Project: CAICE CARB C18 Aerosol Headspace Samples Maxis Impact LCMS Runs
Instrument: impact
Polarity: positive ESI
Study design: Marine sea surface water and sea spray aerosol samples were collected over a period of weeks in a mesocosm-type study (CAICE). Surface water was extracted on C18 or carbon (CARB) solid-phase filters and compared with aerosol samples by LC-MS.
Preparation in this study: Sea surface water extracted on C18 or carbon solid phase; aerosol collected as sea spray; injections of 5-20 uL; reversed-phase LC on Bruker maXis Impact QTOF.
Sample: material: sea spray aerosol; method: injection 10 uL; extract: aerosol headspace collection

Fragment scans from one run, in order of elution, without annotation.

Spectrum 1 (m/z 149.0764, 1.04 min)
>15%: 131.060, 132.068, 147.091 | <15%: 92.058, 95.055, 106.069, 114.856, 119.061, 134.100, 135.099

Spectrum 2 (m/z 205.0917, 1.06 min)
>15%: 132.067, 159.092, 187.087 | <15%: 102.996, 117.055, 119.061, 131.060, 146.061, 160.095, 188.090

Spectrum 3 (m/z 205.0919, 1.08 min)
>15%: 119.065, 131.059, 132.069, 159.091, 183.147, 187.087 | <15%: 145.074, 146.059, 160.096, 188.091

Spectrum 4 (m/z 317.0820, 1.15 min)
>15%: 141.021, 150.090, 161.047, 169.016, 171.063, 187.025, 198.999 | <15%: 143.034, 175.086, 261.200

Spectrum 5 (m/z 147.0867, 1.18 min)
>15%: 131.060, 132.068, 147.090 | <15%: 89.066, 107.075, 113.058, 115.058, 119.060, 131.878, 133.074

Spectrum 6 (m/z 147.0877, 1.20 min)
>15%: 119.059, 131.060, 132.068, 133.072, 147.090 | <15%: 74.895, 93.101, 104.053, 131.866, 131.919

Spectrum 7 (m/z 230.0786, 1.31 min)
>15%: 134.096, 148.113, 149.120 | <15%: 112.109, 121.092, 131.974, 149.063, 150.121, 151.136, 166.121

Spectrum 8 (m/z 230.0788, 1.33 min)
>15%: 134.097, 148.112, 149.119 | <15%: 118.070, 119.073, 122.094, 132.079, 135.099, 150.123, 166.119

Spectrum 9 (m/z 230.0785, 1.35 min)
>15%: 134.098, 148.113, 149.120 | <15%: 120.080, 122.093, 133.087, 135.102, 142.956, 150.120, 166.123

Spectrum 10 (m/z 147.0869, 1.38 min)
>15%: 119.060, 131.058, 132.066, 147.091 | <15%: 76.034, 104.042, 129.878, 131.976, 134.086

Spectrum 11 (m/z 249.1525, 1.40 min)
>15%: 131.062, 159.091, 160.093, 177.101 | <15%: 142.961, 144.014, 178.115, 207.059, 247.108, 247.159

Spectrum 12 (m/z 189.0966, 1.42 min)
>15%: 131.060, 159.092 | <15%: 92.045, 118.052, 119.062, 132.068, 146.850, 158.081, 160.097, 171.091

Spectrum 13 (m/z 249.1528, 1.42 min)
>15%: 113.963, 131.063, 131.969, 159.092, 160.098, 177.104 | <15%: 132.960, 190.988, 191.125, 203.128

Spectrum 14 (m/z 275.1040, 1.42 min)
>15%: 98.974, 116.986, 133.978, 141.057, 142.959, 158.015, 165.102, 176.025, 212.039, 217.111

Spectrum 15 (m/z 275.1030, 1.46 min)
>15%: 98.974, 99.083, 137.085, 158.012, 173.964, 176.024, 191.972, 217.103, 234.091, 246.149

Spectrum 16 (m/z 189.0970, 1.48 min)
>15%: 131.061, 159.092, 160.097 | <15%: 101.005, 109.084, 114.089, 119.058, 132.064, 145.161, 157.078

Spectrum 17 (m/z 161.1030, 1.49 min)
>15%: 145.076, 146.082 | <15%: 95.093, 102.088, 119.082, 125.004, 128.147, 131.059, 131.079, 145.945

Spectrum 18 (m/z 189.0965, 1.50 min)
>15%: 131.057, 132.067, 159.091, 160.099 | <15%: 110.058, 113.983, 131.076, 133.079, 173.822, 187.132

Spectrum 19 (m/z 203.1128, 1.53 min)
>15%: 145.077 | <15%: 92.048, 109.080, 119.060, 120.060, 132.077, 141.071, 142.035, 163.018, 170.088

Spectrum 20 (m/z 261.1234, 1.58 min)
>15%: 98.975, 124.906, 142.981, 144.023, 145.077, 162.035, 162.843, 165.094, 201.002, 205.058

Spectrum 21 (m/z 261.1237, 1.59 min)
>15%: 97.991, 98.974, 116.984, 122.100, 136.057, 144.022, 145.006, 156.991, 162.033, 180.050

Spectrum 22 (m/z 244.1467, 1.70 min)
>15%: 102.972, 111.083, 137.095, 139.074, 140.965, 141.958, 145.005, 158.961, 173.099, 179.109

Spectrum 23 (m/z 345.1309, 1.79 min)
>15%: 116.049, 141.112, 184.089, 185.097 | <15%: 112.086, 148.077, 157.080, 184.849, 232.973, 312.103

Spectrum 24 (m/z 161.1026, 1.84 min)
>15%: 131.060, 132.068 | <15%: 104.048, 119.058, 133.072, 145.075, 146.081

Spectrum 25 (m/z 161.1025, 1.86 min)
>15%: 131.059, 132.068 | <15%: 93.897, 103.053, 104.047, 119.057, 122.082, 127.067, 133.073, 145.075

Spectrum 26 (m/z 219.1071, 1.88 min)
>15%: 98.974, 131.060, 132.069, 158.084, 173.108, 174.111, 201.103 | <15%: 112.085, 133.071, 202.105

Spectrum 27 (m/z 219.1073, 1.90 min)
>15%: 131.061, 132.068, 145.075, 173.108, 201.104 | <15%: 98.973, 133.073, 158.085, 174.110, 202.106

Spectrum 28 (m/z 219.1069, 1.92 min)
>15%: 131.060, 132.068, 145.077, 173.108, 201.102 | <15%: 98.973, 133.073, 159.090, 174.111, 202.105

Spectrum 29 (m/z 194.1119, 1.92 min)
>15%: 134.096, 148.113, 149.121 | <15%: 119.072, 120.080, 122.101, 133.089, 135.098, 150.126, 179.095

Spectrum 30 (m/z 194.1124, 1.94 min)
>15%: 134.096, 135.101, 148.112, 149.119, 194.116 | <15%: 107.079, 119.071, 120.080, 122.098, 150.124

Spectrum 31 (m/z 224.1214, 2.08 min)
>15%: 120.080, 134.097, 135.103, 140.036, 148.113, 149.119, 150.125, 194.119, 195.126 | <15%: 47.995

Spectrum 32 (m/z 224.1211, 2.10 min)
>15%: 108.081, 134.095, 135.102, 138.091, 148.111, 149.119, 149.142, 150.127, 164.031, 194.117

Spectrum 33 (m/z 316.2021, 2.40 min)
>15%: 102.089, 115.040, 123.114, 141.110, 150.104, 165.971, 176.095, 180.997, 226.098, 244.124

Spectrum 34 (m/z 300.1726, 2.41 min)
>15%: 101.058, 114.094, 136.062, 154.124, 155.034, 183.026, 191.067, 195.098, 201.035, 235.174

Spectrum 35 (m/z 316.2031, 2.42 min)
>15%: 102.091, 115.037, 123.115 | <15%: 91.049, 95.083, 103.095, 115.062, 128.106, 141.114, 171.098

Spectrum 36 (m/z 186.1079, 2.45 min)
>15%: 109.063, 123.080, 124.085, 126.091 | <15%: 95.087, 108.080, 110.059, 123.048, 125.099, 168.102

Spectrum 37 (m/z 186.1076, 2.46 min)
>15%: 109.064, 123.080, 124.082, 126.090 | <15%: 105.069, 108.061, 108.079, 110.059, 111.068, 122.099

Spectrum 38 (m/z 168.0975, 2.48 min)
>15%: 109.065, 123.080, 124.082, 126.083 | <15%: 84.038, 97.989, 116.063, 120.079, 121.084, 166.123

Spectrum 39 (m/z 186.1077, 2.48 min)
>15%: 109.063, 123.080, 126.090 | <15%: 88.878, 108.078, 110.065, 111.065, 124.084, 132.063, 141.105

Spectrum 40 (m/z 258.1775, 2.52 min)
>15%: 98.974, 123.079, 127.055, 135.102, 150.127, 172.108, 215.128, 228.139, 229.148, 230.154

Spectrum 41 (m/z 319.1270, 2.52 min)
>15%: 113.984, 119.061, 155.981, 172.980, 191.106, 201.044, 204.999, 215.047, 217.007, 261.129

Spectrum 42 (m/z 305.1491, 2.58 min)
>15%: 99.053, 110.100, 120.065, 123.986, 148.080, 149.071, 166.086, 172.143, 225.103, 272.153

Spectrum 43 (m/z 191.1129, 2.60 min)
>15%: 131.060, 132.067, 158.084, 173.107, 174.110 | <15%: 104.050, 119.060, 133.069, 157.075, 191.114

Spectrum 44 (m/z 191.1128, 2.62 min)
>15%: 119.060, 131.060, 132.068, 158.084, 173.108, 174.109 | <15%: 104.049, 120.062, 133.072, 157.075

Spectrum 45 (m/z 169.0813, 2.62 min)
>15%: 109.063, 110.065, 123.081, 124.081 | <15%: 61.923, 91.049, 108.044, 111.041, 140.114, 149.088

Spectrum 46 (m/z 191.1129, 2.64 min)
>15%: 119.063, 131.061, 132.067, 146.090, 173.108 | <15%: 109.101, 148.116, 157.078, 158.085, 175.107

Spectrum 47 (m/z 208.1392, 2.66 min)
>15%: 100.074, 107.060, 135.055 | <15%: 108.062, 109.074, 121.088, 134.101, 136.060, 160.110, 175.115

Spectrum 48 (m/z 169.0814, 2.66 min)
>15%: 109.064, 123.080 | <15%: 95.084, 107.052, 108.054, 116.044, 116.935, 124.085, 133.084, 137.078

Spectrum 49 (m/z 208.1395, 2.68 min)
>15%: 100.075, 107.059, 135.055, 150.093 | <15%: 108.062, 134.096, 135.104, 136.059, 148.112, 149.119

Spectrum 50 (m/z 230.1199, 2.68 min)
>15%: 131.059, 132.068, 147.091, 173.108, 187.124 | <15%: 123.079, 131.975, 133.071, 148.093, 151.077

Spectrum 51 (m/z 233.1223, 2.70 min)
>15%: 132.067, 145.075, 147.092, 173.109, 187.123, 188.129, 215.118 | <15%: 131.061, 159.095, 216.123

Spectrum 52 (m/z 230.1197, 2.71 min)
>15%: 131.059, 132.068, 132.958, 145.074, 147.091, 158.089, 173.106, 187.123, 188.133, 215.118

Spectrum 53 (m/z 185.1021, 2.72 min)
>15%: 123.083, 144.069, 157.076, 169.077, 170.082 | <15%: 98.976, 100.111, 129.044, 143.060, 171.084

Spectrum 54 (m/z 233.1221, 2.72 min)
>15%: 131.061, 132.068, 139.074, 141.055, 145.076, 147.091, 183.102, 187.124, 215.120, 216.123

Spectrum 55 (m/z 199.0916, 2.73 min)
>15%: 157.077, 169.077, 170.084, 185.109 | <15%: 98.973, 105.070, 123.081, 141.060, 143.060, 144.069

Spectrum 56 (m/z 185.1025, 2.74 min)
>15%: 123.078, 129.044, 143.059, 144.071, 157.077, 169.076, 170.083 | <15%: 125.053, 163.013, 171.087

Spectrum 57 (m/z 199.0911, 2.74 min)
>15%: 169.076, 170.084, 185.108 | <15%: 95.085, 97.065, 98.974, 123.078, 129.044, 135.081, 143.060

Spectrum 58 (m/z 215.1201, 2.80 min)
>15%: 98.975, 132.959, 139.074 | <15%: 95.047, 123.079, 124.119, 137.094, 142.957, 158.007, 191.037

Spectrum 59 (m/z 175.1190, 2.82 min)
>15%: 131.061, 132.069 | <15%: 119.060, 133.072, 145.076, 146.082

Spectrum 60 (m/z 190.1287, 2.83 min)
>15%: 133.062, 146.070, 147.078, 160.090, 162.103 | <15%: 110.004, 119.062, 121.944, 145.079, 156.145

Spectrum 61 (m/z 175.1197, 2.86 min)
>15%: 131.061, 132.069 | <15%: 119.060, 133.072, 145.076, 146.082

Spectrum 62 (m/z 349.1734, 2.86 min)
>15%: 175.123 | <15%: 123.082, 176.127, 177.132, 182.117, 183.123, 184.132, 200.125, 241.256, 334.185

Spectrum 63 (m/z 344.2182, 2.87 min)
>15%: 123.079, 133.085, 150.095, 175.126, 177.111, 182.115, 183.121, 200.134, 227.059, 272.137

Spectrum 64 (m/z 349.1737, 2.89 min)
>15%: 112.087, 141.142, 150.087, 162.960, 175.123, 182.120, 207.091, 233.978, 289.194, 347.155

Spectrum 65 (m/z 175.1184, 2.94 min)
>15%: 131.060, 132.068, 145.075 | <15%: 98.971, 112.989, 119.061, 131.002, 133.074, 146.079, 148.112

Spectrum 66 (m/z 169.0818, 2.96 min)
>15%: 109.064, 123.080 | <15%: 94.040, 105.067, 106.062, 107.048, 108.055, 110.067, 111.042, 124.082

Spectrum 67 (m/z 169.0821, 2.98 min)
>15%: 109.064, 110.067, 111.044, 123.080 | <15%: 94.044, 104.921, 105.068, 107.070, 124.084, 125.092

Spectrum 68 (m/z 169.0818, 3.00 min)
>15%: 109.064, 111.043, 123.079 | <15%: 91.056, 95.086, 107.044, 107.085, 110.002, 110.069, 124.084

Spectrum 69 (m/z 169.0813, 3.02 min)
>15%: 45.045, 54.034, 91.052, 109.065, 111.043, 111.080, 123.080, 125.097, 132.085, 167.088

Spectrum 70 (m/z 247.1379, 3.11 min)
>15%: 108.080, 131.061, 132.067, 145.076, 146.084, 187.123, 201.140, 227.057, 229.135, 245.165

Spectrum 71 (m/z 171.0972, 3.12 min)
>15%: 91.054, 107.085, 111.080, 123.077, 125.096, 152.981 | <15%: 95.052, 105.070, 113.083, 153.119

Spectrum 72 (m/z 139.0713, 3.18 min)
>15%: 73.981, 95.048, 97.988, 98.005, 99.044, 108.083, 110.073, 122.058, 124.055, 137.054

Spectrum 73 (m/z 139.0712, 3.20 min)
>15%: 94.061, 97.985, 103.055, 108.050, 109.080, 112.083, 116.031, 121.994, 122.082, 124.050

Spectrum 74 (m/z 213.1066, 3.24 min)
>15%: 91.053, 95.047, 97.027, 107.084, 109.063, 123.079, 135.081, 137.059, 153.091, 177.087

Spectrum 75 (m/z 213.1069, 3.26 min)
>15%: 95.047, 107.085, 109.063, 135.080, 137.059 | <15%: 91.053, 97.028, 105.068, 111.081, 138.065

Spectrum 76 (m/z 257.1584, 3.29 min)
>15%: 131.059, 132.067, 132.959, 133.077, 145.075, 159.093, 171.091, 186.112, 187.125, 199.126

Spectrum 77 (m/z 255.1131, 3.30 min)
>15%: 131.060, 132.068, 145.075, 171.092, 172.101, 187.122, 197.080, 199.119, 237.113, 239.163

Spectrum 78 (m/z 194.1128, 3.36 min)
>15%: 134.097, 135.101, 148.112, 149.120 | <15%: 107.084, 120.081, 122.096, 132.079, 150.124, 179.095

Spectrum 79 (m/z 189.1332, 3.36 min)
>15%: 131.060, 132.068, 145.076 | <15%: 111.079, 119.058, 128.107, 133.073, 146.082, 147.089, 159.091

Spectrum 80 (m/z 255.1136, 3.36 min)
>15%: 128.106 | <15%: 110.094, 131.060, 149.093, 197.076, 197.111, 199.123, 237.105, 238.118, 253.137

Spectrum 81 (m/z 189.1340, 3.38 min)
>15%: 131.060, 132.069 | <15%: 119.060, 128.107, 133.071, 145.075, 146.082

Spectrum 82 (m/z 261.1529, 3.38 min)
>15%: 132.068, 145.076, 215.155, 243.151 | <15%: 131.060, 133.074, 146.080, 159.090, 216.158, 244.152

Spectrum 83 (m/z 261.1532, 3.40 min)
>15%: 132.068, 145.076, 215.155, 243.150 | <15%: 131.060, 133.073, 146.082, 159.091, 216.160, 244.154

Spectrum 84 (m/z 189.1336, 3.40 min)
>15%: 128.108, 131.061, 132.068, 145.075, 150.091 | <15%: 93.068, 111.080, 119.063, 133.072, 146.081

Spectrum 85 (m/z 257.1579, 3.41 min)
>15%: 128.107, 131.060, 132.067, 145.075, 171.089, 186.116, 187.123, 199.125, 215.154, 239.151

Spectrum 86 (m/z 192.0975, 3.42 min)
>15%: 106.064, 107.072, 108.079, 134.060, 149.084, 150.091 | <15%: 132.080, 148.076, 151.095, 174.092

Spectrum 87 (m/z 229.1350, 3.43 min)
>15%: 109.065, 109.100, 136.083, 137.061, 139.071, 145.092, 147.118, 149.098, 174.132, 213.139

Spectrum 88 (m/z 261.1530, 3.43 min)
>15%: 98.973, 131.061, 132.067, 145.077, 167.071, 215.153, 243.148, 244.157 | <15%: 147.081, 158.014

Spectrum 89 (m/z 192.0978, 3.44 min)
>15%: 106.065, 107.072, 108.080, 134.060, 149.084, 150.092 | <15%: 132.081, 135.063, 151.095, 174.092

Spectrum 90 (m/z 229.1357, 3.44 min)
>15%: 119.091, 123.078, 123.120, 125.097, 135.078, 147.115, 154.081, 155.074, 156.076, 199.140

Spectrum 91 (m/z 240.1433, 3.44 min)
>15%: 106.063, 108.080, 116.048, 133.077, 149.098, 180.161, 207.148, 208.155, 223.125 | <15%: 134.086

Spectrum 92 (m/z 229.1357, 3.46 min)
>15%: 119.083, 121.065, 122.072, 123.079, 123.116, 135.082, 147.119, 151.111, 155.075, 185.046

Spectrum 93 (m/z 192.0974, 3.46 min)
>15%: 106.064, 107.072, 108.079, 134.060, 149.084, 150.091, 174.092 | <15%: 132.079, 135.061, 151.093

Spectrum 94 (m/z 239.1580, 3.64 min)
>15%: 121.101, 123.080, 139.074, 145.101, 163.110, 209.053 | <15%: 95.082, 98.975, 105.070, 170.111

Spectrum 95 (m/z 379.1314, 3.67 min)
>15%: 138.092, 143.108, 191.036, 193.086, 209.046, 209.077, 211.126, 216.074, 227.062, 245.072

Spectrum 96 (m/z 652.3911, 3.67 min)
>15%: 133.086, 177.117, 209.048, 221.136, 288.006, 335.193, 358.074, 481.176, 506.657, 635.376

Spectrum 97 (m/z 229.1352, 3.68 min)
>15%: 107.083, 109.062, 109.099, 123.079, 137.058, 139.115, 145.074, 149.099, 150.096, 175.117

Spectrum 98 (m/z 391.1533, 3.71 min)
>15%: 131.039, 171.069, 189.081, 207.090, 215.062, 221.079, 223.129, 233.070, 251.079 | <15%: 222.079

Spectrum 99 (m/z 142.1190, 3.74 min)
>15%: 100.111, 142.123 | <15%: 97.062, 98.093, 99.097, 101.116, 112.071, 128.004

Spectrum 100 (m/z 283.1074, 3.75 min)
>15%: 142.124, 143.124 | <15%: 100.111, 123.082, 141.113, 152.102, 189.030, 196.020, 240.090, 263.207
